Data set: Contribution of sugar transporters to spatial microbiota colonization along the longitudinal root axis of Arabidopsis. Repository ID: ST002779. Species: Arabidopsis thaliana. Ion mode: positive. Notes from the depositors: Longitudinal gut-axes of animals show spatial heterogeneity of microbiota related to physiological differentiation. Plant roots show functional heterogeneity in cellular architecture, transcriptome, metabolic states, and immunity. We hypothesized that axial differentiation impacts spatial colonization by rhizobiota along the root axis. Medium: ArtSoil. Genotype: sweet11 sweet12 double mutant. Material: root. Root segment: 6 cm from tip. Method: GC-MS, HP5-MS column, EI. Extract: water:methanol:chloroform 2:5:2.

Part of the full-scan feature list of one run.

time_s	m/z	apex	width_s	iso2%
535	324.9	1.1e3	1	-
535	341.0	3.6e3	1	29
536	429.1	2.0e3	1	-
536	160.0	2.2e3	1	-
536	156.1	2.6e3	2	-
536	85.0	1.9e3	2	-
540	117.0	5.4e3	2	-
540	185.0	1.9e3	2	-
540	201.0	1.7e3	1	-
540	203.0	1.5e3	2	-
540	112.0	1.4e3	2	-
540	255.9	9.8e2	1	-
541	217.0	1.1e3	4	-
541	162.0	1.1e3	1	-
541	250.0	1.1e3	2	-
541	86.0	6.1e3	2	-
541	100.0	3.9e3	1	-
541	177.0	1.2e3	2	-
541	246.0	1.1e3	2	-
541	276.1	3.8e3	1	-
542	133.0	4.9e3	3	-
542	172.1	3.9e3	1	-
542	129.0	2.8e3	2	-
542	173.0	2.6e3	2	-
542	115.9	2.1e3	2	-
542	218.1	1.2e3	1	-
542	150.9	9.6e2	2	-
542	145.0	9.0e2	2	-
543	183.0	6.9e3	1	-
543	61.0	1.7e3	2	-
543	81.0	1.6e3	4	-
543	98.9	1.4e3	2	-
543	154.0	9.3e2	2	-
543	156.0	2.4e3	2	-
543	109.0	2.3e3	2	-
543	111.0	2.2e3	2	-
543	83.0	1.1e3	5	-
543	169.0	1.5e3	2	-
543	139.0	1.1e3	2	-
543	278.0	1.0e3	3	-
543	68.0	9.1e2	3	-
545	96.0	1.1e3	2	-
545	98.0	1.8e3	2	-
545	266.9	2.1e3	2	-
545	208.0	1.5e3	2	-
546	310.9	2.1e3	1	19
546	345.0	2.0e3	1	-
546	191.0	1.8e3	2	-
546	162.9	1.6e3	1	-
546	413.0	1.2e3	2	-
546	396.9	9.0e2	1	-
546	236.9	9.0e2	1	-
546	250.9	1.6e3	2	-
546	248.9	1.4e3	2	-
546	209.0	1.3e3	2	-
546	192.9	1.3e3	2	-
546	252.9	1.2e3	2	-
546	294.8	9.0e2	2	-
546	116.0	3.4e3	2	-
546	240.0	1.8e3	1	-
546	144.0	9.6e2	2	-
548	84.0	1.8e3	2	-
548	99.0	1.4e3	2	-
548	71.1	4.9e3	2	-
548	85.1	4.0e3	2	-
548	113.0	3.4e3	2	-
548	203.0	2.2e3	2	-
548	185.0	2.0e3	2	-
548	83.0	2.0e3	2	-
548	151.0	1.4e3	2	-
548	111.0	1.0e3	2	-
548	255.0	9.6e2	2	-
548	160.0	9.2e2	2	-
549	254.1	5.5e3	1	11
549	239.0	2.5e3	2	-
549	201.1	1.8e3	2	-
549	136.0	1.6e3	2	-
550	180.0	3.1e3	2	-
552	129.0	1.7e3	2	-
552	98.0	1.2e3	2	-
553	340.9	1.2e3	1	-
553	229.1	8.8e2	2	-
553	109.0	1.0e3	3	-
553	183.0	2.7e3	2	-
554	198.0	1.3e3	1	-
554	71.0	2.2e3	4	-
556	129.0	2.1e3	2	-
556	144.0	1.7e3	1	-
556	179.0	2.1e3	1	-
556	227.0	5.9e3	1	-
556	200.0	1.0e3	1	-
556	186.0	1.4e3	1	-
556	202.0	1.3e3	2	-
557	191.0	1.4e3	3	-
557	146.0	1.8e3	3	-
557	190.0	1.7e3	2	-
557	307.1	1.4e3	1	-
557	216.9	9.6e2	2	-
557	175.0	9.0e2	2	-
557	189.0	5.9e3	2	-
557	292.1	5.8e3	2	19
557	205.1	2.1e3	2	-
557	102.0	2.1e3	2	-
557	183.0	1.5e3	2	-
557	103.0	6.3e3	3	-
558	117.0	6.2e3	2	-
558	101.0	4.8e3	2	-
558	116.0	3.9e3	2	-
558	119.0	2.2e3	3	-
558	89.0	1.2e3	3	-
558	222.0	2.2e3	2	-
558	341.0	1.9e3	1	-
558	95.0	1.5e3	2	-
558	429.0	1.0e3	1	-
559	100.0	3.1e3	2	-
559	118.0	2.2e3	6	-
559	172.0	1.2e3	2	-
560	174.1	4.1e3	2	-
560	86.0	3.2e3	2	-
560	227.0	1.7e3	2	-
560	175.0	1.2e3	2	-
560	160.0	1.1e3	2	-
560	143.0	1.6e3	2	-
561	99.0	4.7e3	1	-
561	113.1	2.3e3	2	-
561	255.1	6.0e3	1	-
561	256.1	5.5e3	1	9
561	112.9	2.5e3	2	-
562	87.1	1.0e3	2	-
562	245.0	6.4e3	2	15
563	245.1	6.7e3	1	15
563	341.0	1.1e3	1	-
565	170.0	9.7e2	2	-
565	191.0	1.8e3	2	-
565	100.9	1.6e3	3	-
565	205.0	1.4e3	1	-
566	192.9	1.1e3	2	-
567	281.0	6.2e3	2	18
567	355.1	4.7e3	2	-
567	443.2	3.6e3	2	-
567	268.0	1.7e3	2	-
567	445.1	1.4e3	1	-
567	357.0	1.3e3	1	-
567	269.0	1.1e3	2	-
567	267.0	4.6e3	2	-
567	356.0	2.1e3	1	-
567	444.1	2.0e3	1	-
568	224.0	1.0e3	1	-
568	217.1	2.3e3	1	-
568	253.9	1.0e3	1	-
568	252.9	9.5e2	2	-
568	328.0	8.9e2	1	-
568	279.0	9.2e2	2	-
569	225.1	1.5e3	2	-
570	230.1	1.1e3	1	-
571	171.0	2.8e3	2	-
571	187.1	2.5e3	1	-
571	143.1	2.3e3	2	-
571	185.0	2.3e3	2	-
571	108.0	1.6e3	2	-
571	125.0	1.1e3	2	-
571	243.0	9.6e2	2	-
571	81.1	6.8e3	2	-
571	86.1	4.4e3	2	-
571	61.0	2.1e3	2	-
571	139.1	1.4e3	1	-
571	169.0	1.3e3	2	-
571	90.0	9.4e2	2	-
571	153.1	2.3e3	2	-
571	141.1	2.3e3	1	-
571	172.1	1.5e3	1	-
572	240.0	2.3e3	1	-
572	165.9	9.0e2	1	-
573	101.0	1.6e3	4	-
573	241.0	2.7e3	2	-
576	151.0	1.8e3	2	-
576	65.0	1.1e3	2	-
576	119.0	6.6e3	2	9
576	91.0	3.5e3	2	-
576	208.0	3.1e3	2	-
576	163.1	2.1e3	1	-
576	150.0	2.0e3	3	-
576	88.0	1.4e3	2	-
576	172.0	1.4e3	2	-
576	99.0	1.1e3	2	-
576	117.0	6.2e3	2	-
576	114.1	4.1e3	1	-
576	190.0	3.5e3	1	-
576	115.0	3.3e3	2	-
576	221.1	2.9e3	2	19
576	217.1	2.6e3	2	-
576	174.0	2.3e3	2	-
576	163.0	2.2e3	2	-
576	86.0	1.9e3	2	-
576	85.0	1.7e3	2	-
576	89.0	1.4e3	2	-
576	136.9	1.4e3	2	-
576	173.0	1.3e3	2	-
576	216.1	6.5e3	1	-
576	132.0	5.0e3	2	-
576	101.0	3.8e3	2	-
576	191.0	2.7e3	2	-
576	102.0	1.9e3	2	-
576	143.9	1.7e3	2	-
576	208.9	1.3e3	3	-
576	158.0	1.3e3	2	-
576	202.0	8.8e2	2	-
577	185.0	2.0e3	2	-
578	154.0	1.1e3	2	-
579	230.1	2.7e3	2	19
579	84.0	1.4e3	2	-
579	221.0	2.7e3	2	-
579	281.0	2.3e3	2	20
579	355.0	1.2e3	2	-
579	215.1	1.1e3	2	-
579	266.9	1.0e3	2	-
581	222.0	9.0e2	1	-
582	107.9	1.2e3	2	-
582	198.0	9.5e2	2	-
583	194.0	1.4e3	2	-
583	202.0	1.1e3	1	-
583	243.0	1.1e3	2	-
583	151.0	1.1e3	2	-
583	179.0	9.5e2	2	-
585	157.0	1.9e3	1	-
585	111.0	1.9e3	2	-
585	247.0	1.1e3	2	-
586	100.9	1.5e3	2	-
586	116.0	1.0e3	2	-
588	95.1	2.0e3	2	-
588	93.0	1.9e3	2	-
588	121.0	1.3e3	2	-
588	136.0	1.6e3	2	-
588	109.0	8.8e2	2	-
588	241.0	9.7e2	1	-
588	355.0	1.3e3	2	-
589	240.0	3.0e3	2	-
589	221.0	3.9e3	2	-
589	266.9	1.3e3	2	-
589	443.0	1.1e3	2	21
589	222.0	1.1e3	2	-
589	281.0	1.9e3	3	-
589	306.1	1.0e3	2	-
590	112.0	9.0e2	2	-
590	111.1	3.8e3	2	-
590	303.1	2.1e3	1	-
590	219.0	1.7e3	2	-
590	185.0	1.3e3	2	-
590	83.0	1.4e3	2	-
590	213.0	1.1e3	2	-
590	275.1	1.0e3	2	-
590	143.0	2.1e3	2	-
593	171.0	2.3e3	4	-
594	217.0	1.7e3	4	-
594	159.0	1.5e3	2	-
594	156.0	1.4e3	2	-
594	231.0	1.1e3	2	-
594	202.1	6.9e3	2	-
594	320.1	6.8e3	1	17
594	132.0	5.0e3	2	-
594	102.0	3.5e3	2	-
594	114.1	3.0e3	2	-
594	204.1	2.8e3	2	-
594	230.1	2.8e3	2	-
594	294.1	2.8e3	2	-
594	86.0	2.6e3	2	-
594	115.0	2.5e3	2	-
594	186.0	1.7e3	2	-
594	160.0	1.7e3	2	-
594	172.0	1.6e3	2	-
594	205.0	1.6e3	1	-
594	174.0	1.2e3	2	-
594	188.1	1.1e3	2	-
594	143.9	9.9e2	2	-
594	163.0	9.3e2	2	-
594	276.0	9.0e2	2	-
594	175.9	8.8e2	2	-
594	191.0	2.7e3	2	-
594	116.0	1.5e3	2	-
594	158.0	1.4e3	2	-
594	216.0	1.4e3	2	-
594	99.1	4.7e3	2	-
594	70.1	3.9e3	2	-
594	84.0	3.6e3	2	-
594	113.1	3.0e3	2	-
594	198.2	2.6e3	2	-
594	112.1	2.4e3	2	-
594	155.0	1.5e3	2	-
594	82.0	1.3e3	2	-
594	111.0	1.3e3	2	-
594	140.1	1.2e3	2	-
595	98.0	2.8e3	2	-
595	141.1	2.1e3	2	-
595	154.0	2.0e3	2	-
595	68.0	1.2e3	4	-
595	169.0	1.1e3	1	-
595	228.1	6.3e3	2	-
595	87.1	5.4e3	2	-
595	83.0	3.9e3	2	-
595	89.0	3.8e3	2	-
595	97.0	3.2e3	2	-
595	157.0	2.7e3	2	-
595	173.1	1.6e3	2	-
595	66.9	1.5e3	14	-
596	142.1	2.7e3	2	-
596	268.0	1.4e3	2	-
597	174.0	1.9e3	2	-
597	233.1	2.2e3	2	-
597	242.0	1.1e3	2	-
598	228.0	2.9e3	2	-
598	96.0	1.7e3	6	-
598	257.1	1.3e3	1	-
599	68.0	1.1e3	2	-
599	153.0	2.3e3	2	-
599	337.1	3.7e3	1	-
599	156.1	2.6e3	2	-
599	181.0	2.4e3	2	-
599	238.0	1.7e3	2	-
599	114.0	1.1e3	2	-
599	283.1	5.5e3	2	18
599	157.0	1.4e3	2	-
599	352.0	1.2e3	1	-
599	191.0	3.9e3	2	22
599	322.9	1.5e3	1	-
599	186.0	1.1e3	2	-
599	264.9	1.1e3	2	-
600	443.1	4.5e3	2	-
600	261.0	2.8e3	2	15
600	205.0	1.6e3	2	-
600	445.1	2.0e3	1	-
600	158.0	1.9e3	2	-
600	339.0	1.6e3	2	-
600	250.9	9.8e2	1	-
600	112.0	1.3e3	1	-
600	239.0	5.7e3	2	11
600	254.1	5.0e3	1	8
601	146.1	3.6e3	3	-
601	305.0	1.1e3	2	-
602	219.1	2.4e3	2	-
602	95.0	2.0e3	2	-
602	185.0	1.4e3	5	-
602	125.0	1.4e3	2	-
602	104.0	1.2e3	2	-
602	114.1	6.7e3	2	-
602	128.1	5.1e3	2	-
602	111.1	4.4e3	2	-
602	143.0	4.4e3	2	-
602	71.0	2.3e3	4	-
602	303.1	2.2e3	1	-
602	174.0	1.9e3	2	-
602	66.9	1.3e3	17	-
602	169.0	1.2e3	2	-
602	144.0	9.6e2	5	-
603	213.0	1.3e3	3	-
603	243.0	1.7e3	2	-
603	156.0	1.3e3	2	-
603	100.0	1.5e3	3	-
603	224.0	1.3e3	2	-
603	352.1	9.3e2	2	-
604	139.0	2.3e3	1	-
604	181.0	2.1e3	1	-
604	283.1	1.5e3	2	-
604	337.1	1.4e3	2	-
604	113.0	1.4e3	4	-
604	154.0	2.1e3	2	-
604	275.1	1.8e3	2	-
604	153.0	8.9e2	2	-
604	102.0	2.4e3	2	-
605	141.0	3.6e3	2	-
605	83.0	1.8e3	2	-
605	129.0	5.4e3	2	-
605	159.0	3.5e3	1	-
605	125.1	1.6e3	2	-
605	204.0	1.1e3	4	-
605	160.0	1.0e3	3	-
606	217.0	1.4e3	3	-
606	140.0	1.4e3	2	-
607	174.0	1.2e3	2	-
608	97.0	1.8e3	2	-
608	141.0	1.6e3	2	-
608	88.0	1.3e3	2	-
608	113.0	1.0e3	2	-
608	159.0	1.4e3	1	-
609	229.0	1.7e3	2	-
609	169.0	9.5e2	2	-
609	85.0	1.2e3	4	-
609	219.0	9.8e2	2	-
610	103.9	1.2e3	4	-
610	114.1	4.7e3	2	-
610	128.0	1.4e3	2	-
611	143.0	2.9e3	2	-
612	373.0	2.2e3	2	19
612	139.9	1.5e3	2	-
613	185.1	2.0e3	2	-
613	129.1	2.1e3	2	-
613	245.0	9.6e2	2	-
613	160.1	5.8e3	1	-
613	116.1	2.3e3	2	-
614	125.0	1.1e3	2	-
615	102.1	2.2e3	2	-
